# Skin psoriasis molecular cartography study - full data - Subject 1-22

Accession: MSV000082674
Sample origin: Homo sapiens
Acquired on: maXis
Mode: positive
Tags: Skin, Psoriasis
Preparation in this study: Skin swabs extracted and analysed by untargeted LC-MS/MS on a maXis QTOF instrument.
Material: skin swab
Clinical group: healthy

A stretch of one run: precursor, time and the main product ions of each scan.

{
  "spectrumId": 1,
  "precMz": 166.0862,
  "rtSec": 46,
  "peaks": [[166.088,86],[162.010,14],[148.934,16],[120.081,100],[103.054,17]]
}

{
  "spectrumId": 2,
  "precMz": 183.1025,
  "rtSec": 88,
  "peaks": [[179.988,15],[177.983,18],[167.106,17],[165.084,19],[159.969,100],[143.996,17],[140.073,10],[131.975,9],[109.007,29],[108.957,18],[97.968,20]]
}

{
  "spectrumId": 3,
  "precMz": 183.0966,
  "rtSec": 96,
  "peaks": [[183.100,100],[177.979,7],[174.222,2],[170.060,5],[159.971,27],[141.954,3],[131.974,7],[113.966,6]]
}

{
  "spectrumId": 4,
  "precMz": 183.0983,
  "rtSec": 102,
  "peaks": [[183.101,100],[166.054,3],[162.181,4],[159.968,10],[141.955,3],[131.972,8],[115.942,3],[93.071,4]]
}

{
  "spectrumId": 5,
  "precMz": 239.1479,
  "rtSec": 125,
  "peaks": [[239.145,100],[221.118,12],[195.120,9],[173.101,12],[141.088,9],[133.085,30],[107.070,15]]
}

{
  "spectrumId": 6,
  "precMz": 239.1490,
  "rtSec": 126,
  "peaks": [[239.153,100],[230.013,19],[203.148,24],[195.122,19],[192.892,7],[133.084,69],[90.063,27]]
}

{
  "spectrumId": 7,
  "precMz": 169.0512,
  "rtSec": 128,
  "peaks": [[169.048,100],[157.050,6],[141.054,27],[126.033,6],[109.030,11]]
}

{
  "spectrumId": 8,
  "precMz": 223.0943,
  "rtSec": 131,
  "peaks": [[223.096,100],[195.071,5]]
}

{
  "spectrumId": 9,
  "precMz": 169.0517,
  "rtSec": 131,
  "peaks": [[169.048,100],[155.030,7],[142.062,8],[141.054,16],[111.038,7]]
}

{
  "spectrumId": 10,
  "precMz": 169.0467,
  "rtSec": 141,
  "peaks": [[169.049,100],[141.053,12],[138.028,2],[133.063,4],[110.037,5],[109.027,14],[94.069,3],[89.058,3]]
}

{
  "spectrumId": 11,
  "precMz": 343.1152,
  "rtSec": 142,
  "peaks": [[343.114,100],[341.135,13],[328.198,12],[327.851,6],[327.205,65],[322.054,24],[301.209,14],[281.223,29],[193.051,13],[191.071,30],[183.096,13],[175.034,14],[133.089,26]]
}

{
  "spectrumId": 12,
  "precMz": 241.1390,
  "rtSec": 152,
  "peaks": [[241.139,100],[211.075,10],[168.055,12],[167.040,10],[116.858,5]]
}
